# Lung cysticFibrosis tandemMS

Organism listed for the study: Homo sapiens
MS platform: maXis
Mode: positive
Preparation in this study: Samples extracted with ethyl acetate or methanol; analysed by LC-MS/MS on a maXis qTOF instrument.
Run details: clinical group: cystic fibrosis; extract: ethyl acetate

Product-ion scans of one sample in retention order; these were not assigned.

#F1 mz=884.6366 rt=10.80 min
{146.989:59, 158.966:56, 160.123:46, 184.075:48, 200.955:52, 210.039:59, 226.948:92, 242.928:54, 284.931:53, 285.058:51, 294.927:74, 319.179:48, 327.233:56, 341.309:55, 359.009:49, 362.948:61, 437.879:45, 441.229:47, 446.262:59, 453.058:45, 470.293:56, 474.903:53, 530.547:61, 595.849:46, 630.347:45, 643.467:47, 649.841:55, 726.477:56, 741.911:57, 745.676:55, 756.515:48, 815.506:100, 820.518:45, 853.079:48, 881.440:55, 882.750:64}

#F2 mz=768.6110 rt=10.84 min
{135.005:20, 135.116:17, 136.114:18, 146.983:18, 155.009:17, 175.097:20, 183.113:23, 184.075:72, 185.075:18, 195.007:41, 198.973:53, 226.949:100, 237.216:17, 247.204:23, 257.918:22, 267.827:18, 272.897:17, 273.223:18, 289.249:17, 324.321:17, 339.291:20, 357.304:22, 362.930:18, 411.185:18, 441.404:17, 448.248:17, 498.902:56, 500.827:20, 558.290:18, 565.552:17, 627.533:17, 629.344:20, 634.871:26, 706.921:18, 765.543:25, 766.531:27}

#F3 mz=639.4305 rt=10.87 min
{121.948:74, 129.987:51, 135.007:66, 181.158:50, 197.975:72, 226.949:50, 231.085:59, 265.274:61, 270.975:54, 284.921:54, 296.929:58, 299.206:58, 301.910:67, 311.291:49, 356.657:56, 361.271:50, 362.925:52, 431.921:60, 437.284:73, 446.812:64, 449.192:53, 469.228:64, 485.791:54, 485.948:48, 505.933:52, 507.362:58, 519.107:51, 538.790:60, 544.922:49, 569.313:100, 570.336:62, 576.940:52, 596.203:60, 600.071:56, 636.450:57, 637.382:83}

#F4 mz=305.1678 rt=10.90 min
{138.918:20, 158.977:16, 160.988:26, 179.145:20, 213.877:16, 231.084:25, 239.098:25, 242.113:19, 242.150:25, 257.149:21, 266.952:19, 275.041:42, 280.062:20, 286.017:27, 300.836:26, 301.119:16, 303.103:100, 303.145:49}

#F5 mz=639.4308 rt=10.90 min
{141.060:60, 158.968:62, 204.142:54, 222.161:51, 226.950:88, 264.258:56, 269.213:57, 271.144:53, 283.264:61, 286.104:53, 287.148:52, 301.727:76, 320.869:59, 361.948:52, 362.922:52, 409.215:65, 434.954:63, 436.943:52, 443.300:80, 449.386:72, 477.248:52, 493.429:57, 501.874:51, 503.011:52, 567.333:64, 569.312:100, 570.308:53, 606.306:64, 608.405:54, 609.888:59, 617.413:61, 621.389:54, 636.487:51, 636.852:61, 637.392:72, 637.476:55}

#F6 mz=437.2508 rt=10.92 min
{111.041:89, 130.965:68, 165.026:88, 184.883:73, 205.937:79, 213.040:94, 216.927:100, 265.961:55, 287.212:91, 300.967:85, 303.205:91, 304.964:83, 315.179:61, 327.201:79, 330.307:64, 342.170:89, 374.650:61, 380.876:56, 384.468:68, 394.298:67, 405.869:77, 406.857:47, 407.117:67, 417.320:53, 435.221:52, 435.309:56, 435.402:79}

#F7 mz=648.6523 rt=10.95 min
{127.145:10, 129.983:12, 142.059:9, 158.965:9, 226.952:8, 229.133:10, 252.267:21, 253.275:8, 264.267:100, 265.232:14, 265.271:34, 265.955:8, 266.273:8, 272.339:9, 282.280:19, 283.281:20, 331.334:10, 333.940:12, 349.223:10, 430.913:10, 443.317:11, 449.200:9, 510.850:8, 525.459:10, 566.902:11, 612.411:11, 612.606:12, 624.055:11, 625.079:13, 625.442:11, 630.612:90, 631.627:30, 632.629:31, 645.393:15, 646.417:9, 646.494:8}

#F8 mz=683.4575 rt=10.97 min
{121.010:46, 122.910:54, 158.967:38, 173.081:52, 179.172:37, 226.959:47, 247.201:54, 264.876:38, 265.965:100, 270.124:37, 307.111:50, 311.306:42, 351.246:38, 375.190:50, 377.827:37, 391.357:43, 408.097:49, 420.884:49, 429.173:39, 465.113:47, 488.866:40, 526.815:50, 540.265:57, 545.271:67, 545.315:46, 549.861:40, 555.366:41, 591.453:56, 597.463:38, 613.341:72, 634.982:45, 645.412:44, 646.292:50, 679.528:41, 681.427:61, 681.492:56}

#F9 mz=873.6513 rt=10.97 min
{134.998:9, 158.963:12, 184.075:30, 200.957:9, 216.920:9, 217.052:9, 226.950:18, 234.890:10, 259.093:11, 266.955:9, 315.154:12, 316.169:10, 325.771:9, 328.238:10, 339.042:9, 379.433:12, 441.298:100, 442.299:24, 443.305:11, 455.315:61, 456.313:38, 456.376:10, 457.317:16, 490.865:11, 519.312:9, 551.481:9, 625.514:12, 626.543:10, 673.877:9, 703.699:10, 737.497:9, 744.613:9, 767.484:9, 803.450:10, 819.494:11, 870.650:9}

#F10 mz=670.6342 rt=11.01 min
{108.086:37, 153.048:40, 158.964:44, 167.086:60, 226.951:36, 235.125:29, 242.156:29, 242.931:31, 294.934:28, 299.155:33, 309.091:46, 311.295:38, 348.216:29, 362.285:37, 362.929:29, 398.849:29, 401.935:37, 429.374:36, 469.920:50, 470.919:31, 472.889:29, 479.431:38, 494.060:36, 536.958:29, 543.117:36, 585.371:35, 600.334:33, 632.887:41, 634.936:32, 647.434:42, 666.639:29, 667.401:90, 667.521:72, 668.403:100, 668.534:59}

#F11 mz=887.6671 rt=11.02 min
{173.076:9, 224.038:7, 226.955:12, 265.981:9, 275.916:8, 287.350:7, 291.228:9, 329.172:7, 375.660:10, 424.802:7, 440.953:8, 455.311:100, 456.318:21, 457.333:16, 463.205:8, 469.357:8, 471.280:9, 476.856:8, 488.878:8, 532.845:8, 599.857:7, 666.495:7, 677.185:7, 728.495:7, 756.575:7, 762.458:7, 771.301:7, 810.581:7, 815.505:7, 820.510:13, 820.604:7, 841.260:7, 884.609:7, 884.743:16, 885.669:12, 887.677:12}

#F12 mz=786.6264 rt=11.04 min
{124.999:6, 158.960:8, 184.074:100, 185.094:9, 200.957:6, 226.953:16, 227.954:6, 240.235:6, 242.925:8, 253.180:7, 339.287:6, 342.104:7, 352.107:7, 362.922:6, 365.150:7, 401.939:6, 422.121:7, 441.304:6, 447.903:8, 463.900:7, 515.849:7, 572.920:7, 581.917:7, 582.786:7, 585.035:7, 601.491:7, 643.781:7, 650.842:6, 716.635:6, 717.599:9, 734.479:7, 752.451:7, 769.425:8, 782.570:9, 783.561:9, 784.654:7}

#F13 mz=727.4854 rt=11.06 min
{120.974:39, 122.097:38, 178.116:38, 203.140:45, 217.107:43, 226.949:100, 239.203:37, 254.908:42, 265.958:63, 291.225:78, 293.164:38, 294.931:38, 297.285:45, 306.940:41, 311.197:34, 339.291:39, 361.937:38, 388.865:50, 390.204:39, 409.316:36, 420.882:36, 462.192:36, 557.285:41, 589.481:38, 601.311:36, 646.317:50, 656.880:49, 659.151:43, 680.337:38, 683.421:34, 685.427:50, 713.703:39, 723.613:45, 724.474:48, 725.461:36, 725.506:35}

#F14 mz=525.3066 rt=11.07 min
{156.987:65, 165.108:56, 203.986:56, 210.097:49, 216.926:72, 221.151:42, 253.893:60, 254.946:42, 261.127:68, 265.975:63, 292.268:73, 304.148:50, 311.292:51, 317.241:51, 319.947:50, 327.241:42, 333.289:49, 379.964:47, 386.175:54, 391.914:73, 405.113:55, 440.954:43, 441.267:66, 455.310:100, 456.385:46, 463.240:46, 479.964:43, 493.380:54, 499.515:51, 505.321:48, 518.320:58, 522.345:67, 522.593:60, 523.263:52, 523.468:43, 523.605:58}

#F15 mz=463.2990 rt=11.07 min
{127.145:13, 140.077:10, 149.022:11, 151.030:12, 164.082:13, 203.086:14, 235.134:12, 247.833:10, 268.300:11, 271.106:12, 275.167:19, 279.164:11, 291.222:15, 305.232:10, 307.171:11, 327.014:18, 327.929:9, 337.169:11, 366.371:10, 378.914:11, 379.127:13, 382.034:10, 393.209:14, 395.140:11, 396.074:10, 411.161:9, 419.314:11, 420.303:9, 452.293:15, 452.784:9, 455.051:11, 461.162:17, 463.301:100}

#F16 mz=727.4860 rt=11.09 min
{139.101:61, 163.112:43, 178.993:56, 184.075:100, 197.975:52, 226.950:78, 232.897:40, 236.126:51, 252.885:59, 265.966:87, 288.022:59, 297.200:43, 297.241:42, 297.289:57, 299.106:42, 302.252:55, 430.921:56, 523.463:49, 537.267:45, 551.494:46, 557.368:47, 565.505:43, 569.296:41, 572.038:82, 580.467:43, 641.419:62, 658.379:86, 658.610:51, 659.932:42, 662.843:42, 670.613:48, 685.457:42, 686.452:42, 723.825:50, 724.489:52, 725.560:41}

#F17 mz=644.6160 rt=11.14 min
{178.159:7, 193.824:9, 203.072:7, 213.072:9, 232.976:7, 240.929:7, 252.267:17, 263.253:7, 264.038:10, 264.269:100, 265.242:9, 282.280:19, 366.135:7, 371.289:6, 393.209:7, 411.242:7, 421.917:8, 429.202:8, 436.861:10, 436.981:6, 443.929:8, 445.053:7, 454.508:7, 459.271:7, 469.332:7, 512.881:8, 517.129:7, 612.600:15, 626.588:7, 630.464:8, 630.615:77, 630.708:8, 631.627:11, 641.409:12, 642.370:8, 642.430:7}

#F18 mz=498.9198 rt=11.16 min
{158.965:15, 184.978:6, 211.131:9, 226.951:100, 227.957:9, 278.959:6, 292.980:7, 294.938:7, 298.966:6, 305.166:7, 335.258:9, 359.206:9, 362.927:13, 373.078:6, 413.141:8, 413.169:6, 430.903:17, 434.208:9, 452.276:6, 455.314:32, 456.318:4, 457.321:6, 458.939:7, 463.271:8, 467.391:7, 477.970:7, 496.272:9, 496.390:6, 497.239:6, 497.348:8, 497.379:7}

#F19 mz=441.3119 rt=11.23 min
{129.983:41, 133.086:32, 147.015:44, 187.057:41, 236.984:28, 245.094:28, 249.085:36, 271.152:31, 280.266:32, 299.160:68, 304.971:26, 306.899:29, 315.147:26, 317.082:26, 333.119:24, 351.193:26, 352.873:24, 356.173:29, 359.202:24, 362.816:36, 371.178:24, 375.190:34, 397.290:26, 403.293:26, 438.238:100, 439.226:25, 439.305:24, 439.337:27}

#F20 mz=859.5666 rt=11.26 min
{136.119:25, 148.942:25, 158.965:23, 194.001:31, 209.037:27, 216.926:26, 226.949:62, 229.009:24, 237.020:23, 292.963:24, 304.953:27, 340.226:24, 362.921:25, 377.050:20, 389.992:25, 393.212:21, 405.177:25, 427.283:25, 431.918:23, 441.293:100, 442.303:35, 447.907:23, 540.871:21, 603.528:23, 615.152:22, 636.914:23, 653.845:20, 760.807:23, 793.485:40, 793.864:22, 796.626:35, 835.691:23, 856.538:21, 856.698:32, 857.507:23, 857.572:22}

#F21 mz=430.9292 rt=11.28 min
{102.928:7, 129.983:6, 145.939:6, 158.964:21, 175.091:8, 178.113:5, 197.975:5, 216.931:6, 226.952:100, 261.024:6, 296.933:7, 307.191:6, 311.288:6, 312.750:8, 320.862:5, 340.351:7, 345.190:7, 361.109:6, 361.139:6, 362.928:6, 383.236:5, 395.341:8, 397.730:6, 401.337:6, 407.996:8, 411.363:5, 415.245:5, 416.275:9, 428.270:6, 428.340:6, 429.270:4, 429.319:10, 429.375:7}

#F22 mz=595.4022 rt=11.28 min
{142.059:42, 143.062:37, 158.967:47, 159.118:46, 172.174:54, 185.894:45, 189.078:47, 197.970:38, 200.100:42, 226.952:38, 235.122:40, 249.044:56, 266.955:38, 280.899:51, 287.145:47, 306.895:46, 312.321:47, 326.158:54, 331.171:49, 388.845:39, 399.876:39, 432.153:42, 445.111:39, 455.306:41, 468.182:38, 469.241:52, 489.327:50, 498.266:53, 509.264:45, 525.289:76, 526.291:70, 532.786:51, 566.902:39, 577.368:54, 593.375:100, 593.492:59}

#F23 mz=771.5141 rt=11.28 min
{100.108:22, 120.968:26, 122.080:25, 158.966:23, 184.074:74, 184.097:29, 185.075:20, 195.006:28, 196.007:22, 200.951:19, 226.952:100, 239.234:21, 252.879:19, 291.242:19, 300.988:23, 362.929:20, 363.917:23, 392.794:26, 403.252:21, 417.234:21, 430.912:67, 446.876:20, 466.891:25, 498.899:67, 499.942:24, 564.919:21, 566.896:22, 569.862:23, 578.514:23, 632.563:20, 636.161:20, 636.883:22, 638.858:22, 712.528:20, 768.520:22, 769.507:27}

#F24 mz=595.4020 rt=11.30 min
{119.083:47, 133.086:38, 142.057:40, 158.967:34, 171.097:46, 199.153:32, 227.948:32, 244.935:40, 283.264:37, 322.350:46, 323.119:49, 325.318:36, 333.943:37, 352.904:39, 362.929:32, 376.038:33, 391.904:37, 392.932:42, 393.911:44, 401.947:38, 458.960:39, 460.897:38, 486.335:40, 497.476:38, 509.269:42, 521.781:46, 525.287:100, 526.289:35, 532.800:37, 548.146:39, 550.911:38, 579.529:48, 592.431:37, 593.347:46, 593.398:53, 593.428:37}

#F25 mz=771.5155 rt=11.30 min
{122.099:70, 123.095:27, 143.140:31, 155.108:34, 156.984:29, 158.964:29, 160.070:30, 184.076:100, 195.005:46, 200.947:29, 226.953:77, 244.923:29, 247.132:29, 265.960:29, 271.175:33, 275.933:27, 331.733:31, 353.239:27, 355.239:34, 362.920:43, 430.905:55, 496.829:40, 498.903:56, 566.518:31, 566.888:45, 634.879:34, 684.661:30, 701.431:34, 703.451:28, 704.860:29, 715.751:29, 743.999:29, 768.558:28, 769.454:33, 769.600:37, 769.678:29}

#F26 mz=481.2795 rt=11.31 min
{127.146:55, 141.167:41, 143.031:38, 171.061:49, 209.118:37, 213.029:38, 218.917:34, 229.069:32, 243.940:39, 247.204:44, 269.918:38, 283.171:30, 311.281:47, 314.078:34, 321.151:51, 329.700:38, 345.020:37, 359.123:46, 376.150:49, 391.152:44, 391.856:34, 408.206:31, 410.234:34, 438.125:33, 439.125:42, 439.438:31, 441.295:100, 442.301:85, 447.301:46, 447.423:43, 466.457:40, 478.226:36, 479.188:31, 479.251:32, 479.367:31}

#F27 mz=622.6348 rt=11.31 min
{121.099:8, 158.964:15, 179.185:8, 195.178:9, 198.043:9, 200.951:9, 236.233:8, 251.126:8, 252.268:9, 264.269:100, 267.137:9, 282.278:21, 287.108:8, 326.838:12, 339.767:10, 340.352:19, 341.096:9, 354.890:8, 362.936:13, 363.236:8, 420.879:8, 430.931:8, 451.201:8, 488.892:8, 498.911:12, 528.501:8, 573.356:12, 574.959:10, 586.590:20, 604.603:74, 605.608:35, 606.608:20, 619.370:13, 619.410:10, 619.888:10, 620.429:12}

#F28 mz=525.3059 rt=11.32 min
{147.003:69, 149.128:42, 177.119:66, 226.948:40, 227.197:44, 228.092:46, 253.063:55, 255.060:42, 256.266:100, 256.954:54, 257.273:44, 265.959:55, 268.297:61, 268.328:40, 286.306:40, 321.868:45, 337.084:54, 379.390:48, 395.222:52, 401.102:43, 411.746:54, 416.085:43, 425.303:42, 430.046:46, 455.304:39, 455.972:55, 457.281:45, 472.833:43, 480.303:45, 484.257:41, 506.518:54, 508.492:48, 522.601:57, 523.265:95, 523.586:39}

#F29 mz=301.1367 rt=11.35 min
{179.779:55, 229.033:39, 236.867:40, 240.144:36, 243.133:67, 283.171:100, 289.134:41, 298.350:39, 299.096:44, 299.219:82}

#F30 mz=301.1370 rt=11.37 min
{165.016:58, 184.891:82, 193.819:54, 244.124:63, 255.156:57, 283.168:55, 299.111:83, 299.146:63, 299.183:100, 299.226:78}

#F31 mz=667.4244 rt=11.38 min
{158.964:100, 167.085:50, 188.119:58, 209.040:69, 216.919:55, 217.102:57, 218.170:81, 226.950:53, 264.266:57, 266.273:70, 276.952:52, 355.228:50, 359.172:57, 362.930:53, 363.950:72, 419.225:68, 446.986:61, 465.011:53, 479.154:67, 525.588:52, 532.741:52, 586.615:51, 604.349:51, 604.540:50, 604.595:50, 623.410:55, 629.770:52, 650.735:62, 664.059:61, 664.472:92, 665.435:57, 665.675:52}

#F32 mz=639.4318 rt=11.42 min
{160.015:30, 186.114:29, 214.984:30, 228.957:26, 235.137:41, 243.214:35, 253.240:33, 263.172:29, 264.260:26, 265.958:25, 306.122:30, 313.278:32, 362.145:25, 362.926:25, 368.370:29, 413.258:26, 414.249:25, 431.071:25, 467.936:35, 483.295:25, 519.906:30, 547.340:31, 569.311:52, 569.382:34, 600.628:30, 614.496:26, 618.638:27, 619.624:100, 623.410:29, 623.494:26, 630.953:30, 635.649:28, 637.200:37, 637.350:27, 637.421:74, 637.456:35}

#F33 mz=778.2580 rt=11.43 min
{149.044:20, 184.072:28, 223.062:59, 225.043:34, 265.018:24, 266.999:44, 281.053:50, 283.048:25, 285.007:25, 297.079:60, 299.061:43, 300.069:24, 341.018:17, 343.019:17, 344.016:22, 355.069:48, 356.069:37, 357.068:28, 371.101:100, 372.102:54, 373.093:25, 389.113:35, 390.114:20, 429.086:25, 430.092:24, 445.120:41, 446.121:24, 447.118:38, 503.103:29, 505.099:30, 644.594:17, 645.593:21, 670.606:17, 775.422:17, 776.224:22, 776.649:17}

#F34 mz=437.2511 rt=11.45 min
{173.073:69, 200.109:66, 214.110:98, 226.949:76, 270.887:56, 345.357:77, 349.198:61, 372.171:69, 389.179:77, 392.369:56, 392.893:92, 393.303:56, 395.251:73, 395.330:73, 406.166:76, 407.503:81, 419.387:63, 435.153:66, 435.226:100, 435.315:63, 435.347:79, 435.394:82}

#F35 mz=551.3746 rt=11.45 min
{95.085:16, 122.097:15, 139.882:15, 156.984:15, 166.089:22, 167.083:19, 185.081:16, 186.081:14, 197.148:19, 223.066:22, 226.955:17, 256.056:20, 263.263:15, 281.937:14, 403.277:17, 424.496:20, 463.776:17, 465.234:27, 466.324:22, 466.363:15, 468.242:15, 481.266:100, 482.270:20, 485.235:18, 493.279:20, 503.247:19, 504.262:18, 530.777:20, 533.287:18, 535.481:16, 540.349:21, 541.343:16, 549.250:18, 549.302:14, 549.342:36}

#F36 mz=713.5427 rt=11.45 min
{135.003:22, 189.051:28, 216.908:29, 226.952:48, 227.207:23, 228.210:24, 236.981:21, 242.928:25, 244.988:24, 298.244:23, 305.166:26, 330.889:31, 353.277:25, 362.931:35, 386.824:27, 430.902:22, 432.923:27, 433.342:21, 442.865:26, 459.270:30, 463.245:24, 466.376:22, 469.910:23, 573.792:27, 589.278:21, 644.591:76, 645.536:23, 645.590:45, 646.604:30, 671.431:24, 677.528:22, 709.553:21, 710.491:29, 711.425:100, 711.691:25, 711.945:29}

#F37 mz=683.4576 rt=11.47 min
{113.132:31, 129.987:34, 133.097:32, 142.064:36, 158.967:42, 165.092:100, 166.101:33, 169.172:35, 197.978:34, 216.925:35, 227.191:38, 237.146:31, 305.153:51, 311.256:38, 368.327:39, 379.235:32, 384.241:36, 429.370:29, 440.940:31, 457.349:34, 464.285:40, 495.494:29, 508.658:38, 517.843:34, 595.528:36, 613.338:38, 615.355:38, 615.499:78, 644.572:31, 659.474:36, 662.633:34, 676.031:30, 679.382:32, 680.969:52, 681.450:38, 681.494:34}

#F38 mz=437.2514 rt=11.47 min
{95.085:86, 134.093:84, 145.977:60, 150.839:76, 172.132:100, 199.164:59, 220.787:98, 226.954:92, 239.141:65, 269.839:59, 299.024:65, 300.974:60, 305.106:64, 323.000:75, 333.158:56, 343.890:73, 351.126:62, 359.081:94, 366.013:59, 367.186:92, 399.032:95, 406.326:57, 431.256:65, 435.180:86, 435.216:73}

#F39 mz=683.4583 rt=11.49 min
{177.111:34, 220.107:52, 226.954:74, 249.128:48, 269.258:47, 273.111:33, 281.276:38, 296.193:40, 311.133:33, 315.182:39, 331.179:43, 348.172:36, 371.112:36, 394.709:40, 420.920:37, 429.366:33, 432.915:42, 443.275:43, 446.909:35, 462.940:38, 503.328:38, 538.564:37, 548.807:33, 598.976:38, 613.321:67, 614.337:33, 616.400:57, 619.526:73, 620.541:42, 626.597:38, 673.953:38, 679.400:41, 680.554:36, 680.710:33, 681.388:100, 681.500:64}

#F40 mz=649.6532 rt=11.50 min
{115.021:6, 122.095:5, 160.970:7, 202.967:7, 252.089:6, 252.271:9, 264.267:100, 265.270:23, 282.279:17, 283.278:10, 303.309:5, 313.285:5, 317.089:6, 362.932:6, 374.277:5, 379.914:10, 401.931:5, 447.894:9, 511.906:8, 536.314:5, 582.857:6, 589.466:7, 613.636:7, 629.824:5, 630.613:56, 631.623:32, 632.623:16, 633.635:11, 641.420:5, 645.596:9, 646.602:8, 647.359:5, 647.506:5, 647.614:5, 647.855:6, 647.977:6}
